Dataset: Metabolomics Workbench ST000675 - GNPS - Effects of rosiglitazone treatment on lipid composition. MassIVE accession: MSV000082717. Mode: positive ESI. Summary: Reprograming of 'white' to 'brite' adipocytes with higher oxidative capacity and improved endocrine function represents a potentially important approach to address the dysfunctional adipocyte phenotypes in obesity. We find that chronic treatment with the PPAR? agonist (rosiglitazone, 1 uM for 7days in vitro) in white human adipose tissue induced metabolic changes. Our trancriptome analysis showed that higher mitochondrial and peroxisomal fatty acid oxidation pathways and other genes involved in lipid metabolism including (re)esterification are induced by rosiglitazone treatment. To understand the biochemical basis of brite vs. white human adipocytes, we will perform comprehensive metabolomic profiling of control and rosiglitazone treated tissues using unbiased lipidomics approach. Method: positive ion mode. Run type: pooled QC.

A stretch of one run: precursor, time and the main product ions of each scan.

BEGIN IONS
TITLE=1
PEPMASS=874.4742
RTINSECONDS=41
119.087 5
415.210 38
443.204 7
460.270 100
END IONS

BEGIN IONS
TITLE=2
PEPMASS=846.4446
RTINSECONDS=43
119.086 11
281.138 6
415.211 100
432.238 34
846.438 15
END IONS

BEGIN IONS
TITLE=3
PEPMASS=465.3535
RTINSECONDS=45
97.076 3
165.027 3
353.178 3
354.187 12
391.109 9
392.101 9
392.145 7
416.225 8
447.182 9
448.153 5
448.212 100
END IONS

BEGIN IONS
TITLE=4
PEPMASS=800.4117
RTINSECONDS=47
119.085 11
135.081 4
281.138 9
313.121 15
369.183 64
386.210 21
415.212 100
432.237 26
800.413 20
END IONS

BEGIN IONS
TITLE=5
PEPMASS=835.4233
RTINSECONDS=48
287.146 4
421.165 3
421.219 100
437.195 25
835.420 48
END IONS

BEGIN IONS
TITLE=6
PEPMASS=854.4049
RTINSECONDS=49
437.194 49
438.196 100
439.200 97
440.202 45
854.411 73
END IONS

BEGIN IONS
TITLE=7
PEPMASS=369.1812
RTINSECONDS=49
55.059 3
83.052 15
129.072 5
175.016 10
227.049 9
257.055 8
313.121 100
END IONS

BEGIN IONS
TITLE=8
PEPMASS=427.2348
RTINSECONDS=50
59.063 20
344.983 6
427.237 100
END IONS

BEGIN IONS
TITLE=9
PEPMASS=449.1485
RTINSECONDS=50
337.021 78
393.089 100
449.147 88
END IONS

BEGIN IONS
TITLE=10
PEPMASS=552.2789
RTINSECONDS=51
175.015 6
275.075 4
321.030 3
331.126 17
377.072 5
377.095 5
387.200 9
395.101 29
433.135 7
433.157 22
451.165 100
496.211 9
552.280 94
END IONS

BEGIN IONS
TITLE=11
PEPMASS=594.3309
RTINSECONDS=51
88.115 12
538.269 11
594.329 100
END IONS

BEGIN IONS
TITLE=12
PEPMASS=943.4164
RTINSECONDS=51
437.196 27
437.230 4
473.150 96
529.206 100
943.404 48
END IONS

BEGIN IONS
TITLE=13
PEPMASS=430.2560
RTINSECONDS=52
88.113 23
115.079 4
119.082 23
133.063 100
251.127 83
263.125 21
279.119 21
395.177 14
413.210 98
430.260 76
END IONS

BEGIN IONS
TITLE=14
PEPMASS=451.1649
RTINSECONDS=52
135.023 1
147.023 1
165.025 3
175.016 10
275.071 4
275.079 2
295.123 2
313.115 2
321.023 6
321.051 2
331.133 29
377.072 1
377.100 9
387.177 1
387.195 10
395.103 39
433.140 6
433.159 14
434.148 1
434.182 5
451.164 100
END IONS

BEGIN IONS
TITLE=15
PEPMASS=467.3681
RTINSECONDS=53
69.048 4
99.094 4
315.104 8
337.042 29
338.020 7
389.339 11
393.082 26
394.090 100
395.339 9
407.196 13
407.248 9
413.342 14
431.354 39
450.156 86
467.374 10
END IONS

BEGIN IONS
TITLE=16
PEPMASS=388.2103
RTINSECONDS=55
163.074 13
203.140 8
231.080 7
315.132 20
315.149 9
343.144 8
371.196 26
371.212 17
371.308 4
388.211 100
END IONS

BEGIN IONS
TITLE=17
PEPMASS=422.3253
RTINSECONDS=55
175.014 7
293.036 18
349.098 86
405.159 100
422.327 46
END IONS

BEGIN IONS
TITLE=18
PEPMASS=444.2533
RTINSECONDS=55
119.087 9
159.085 2
235.147 3
287.062 3
343.131 25
383.963 5
399.172 1
399.201 29
399.255 1
409.325 2
427.204 15
427.219 17
444.254 100
END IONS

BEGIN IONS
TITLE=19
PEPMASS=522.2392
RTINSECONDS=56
260.994 5
337.027 12
393.086 44
449.149 100
505.217 11
522.237 17
END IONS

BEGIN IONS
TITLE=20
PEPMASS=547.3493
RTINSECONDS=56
119.085 62
133.095 16
143.152 16
355.104 13
416.213 55
491.139 100
END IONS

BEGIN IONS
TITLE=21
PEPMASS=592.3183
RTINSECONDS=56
88.114 27
343.166 6
512.417 9
592.318 100
END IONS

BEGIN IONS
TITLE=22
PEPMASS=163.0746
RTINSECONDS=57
77.040 89
91.053 4
105.035 100
END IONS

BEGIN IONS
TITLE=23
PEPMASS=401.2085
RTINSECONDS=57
59.063 62
59.067 20
88.114 54
89.121 14
133.067 9
154.936 5
233.120 17
341.091 20
345.143 7
401.208 100
END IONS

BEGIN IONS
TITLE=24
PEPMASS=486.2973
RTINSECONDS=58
88.113 28
119.089 2
277.216 1
415.358 3
433.367 1
441.353 6
451.331 1
451.368 3
469.255 26
469.374 3
486.298 100
END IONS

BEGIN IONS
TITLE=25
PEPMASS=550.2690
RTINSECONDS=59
105.070 9
111.043 5
119.053 12
265.107 21
389.992 35
393.069 13
399.186 18
421.118 5
445.935 5
446.314 5
449.149 100
477.176 34
494.192 41
505.232 46
515.366 23
533.261 20
533.372 34
533.390 10
END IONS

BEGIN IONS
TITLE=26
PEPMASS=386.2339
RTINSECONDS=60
57.073 7
74.098 23
131.088 3
145.101 6
159.080 13
173.099 4
173.128 5
173.134 4
187.107 6
201.129 10
215.145 32
219.137 16
235.129 6
257.066 6
313.121 100
333.286 3
369.183 37
369.206 4
369.309 4
END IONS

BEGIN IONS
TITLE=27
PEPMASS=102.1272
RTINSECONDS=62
58.069 5
60.048 100
60.082 6
74.098 7
102.130 79
END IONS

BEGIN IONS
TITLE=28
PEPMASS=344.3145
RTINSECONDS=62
98.986 9
152.060 4
164.084 3
174.993 10
215.026 11
233.036 8
250.999 8
251.047 6
327.007 20
327.079 100
END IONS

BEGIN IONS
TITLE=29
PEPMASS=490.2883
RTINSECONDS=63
104.111 2
146.989 1
147.096 1
285.242 3
429.938 2
431.216 28
490.287 100
END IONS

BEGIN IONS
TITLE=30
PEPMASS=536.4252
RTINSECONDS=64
105.072 8
133.067 11
147.067 4
205.157 4
223.165 14
260.991 5
277.217 14
279.124 9
281.050 19
297.091 4
337.019 15
369.289 5
371.298 4
389.283 4
393.082 47
393.294 3
395.088 4
399.167 3
399.184 12
405.308 3
415.033 7
447.329 3
449.142 30
449.159 17
465.385 6
483.388 12
483.408 3
501.372 6
501.395 55
503.087 6
518.397 8
519.141 8
519.232 100
519.407 24
536.428 17
END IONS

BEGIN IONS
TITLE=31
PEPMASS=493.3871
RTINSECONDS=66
184.068 49
335.121 100
335.130 17
475.395 60
END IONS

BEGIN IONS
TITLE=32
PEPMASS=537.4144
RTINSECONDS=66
105.073 15
147.064 9
213.161 11
281.052 12
282.047 18
394.100 15
450.142 70
502.394 82
519.402 50
520.248 100
520.390 50
537.409 34
END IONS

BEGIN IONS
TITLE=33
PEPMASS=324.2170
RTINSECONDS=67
57.073 7
123.120 3
149.023 75
205.089 26
279.094 36
279.158 57
282.150 10
324.213 100
END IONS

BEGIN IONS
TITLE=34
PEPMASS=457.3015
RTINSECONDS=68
59.062 21
133.097 14
156.136 9
157.142 5
337.216 15
355.229 5
397.229 5
457.303 100
END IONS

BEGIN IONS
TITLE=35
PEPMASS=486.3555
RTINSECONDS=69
88.114 41
119.085 2
399.256 12
469.408 17
486.351 100
END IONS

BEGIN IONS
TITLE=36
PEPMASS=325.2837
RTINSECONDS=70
60.051 3
84.086 6
88.112 20
139.016 8
149.024 32
150.024 25
180.173 40
206.091 30
208.165 25
208.175 20
223.110 26
244.216 11
265.142 19
272.227 11
280.098 60
280.164 44
307.218 24
325.288 100
END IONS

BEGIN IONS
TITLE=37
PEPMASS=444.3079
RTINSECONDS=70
199.073 12
299.161 24
399.251 100
427.219 5
427.308 4
444.304 15
END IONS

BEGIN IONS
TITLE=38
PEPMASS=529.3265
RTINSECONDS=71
59.063 9
386.271 2
388.281 4
457.250 8
469.127 8
473.127 2
473.148 26
476.384 12
493.393 19
494.394 16
512.400 2
529.326 100
END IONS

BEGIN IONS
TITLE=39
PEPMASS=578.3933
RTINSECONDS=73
184.072 16
502.333 5
520.340 100
561.274 3
578.391 12
END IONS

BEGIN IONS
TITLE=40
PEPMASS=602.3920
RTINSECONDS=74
184.073 13
526.334 7
544.339 100
602.394 10
END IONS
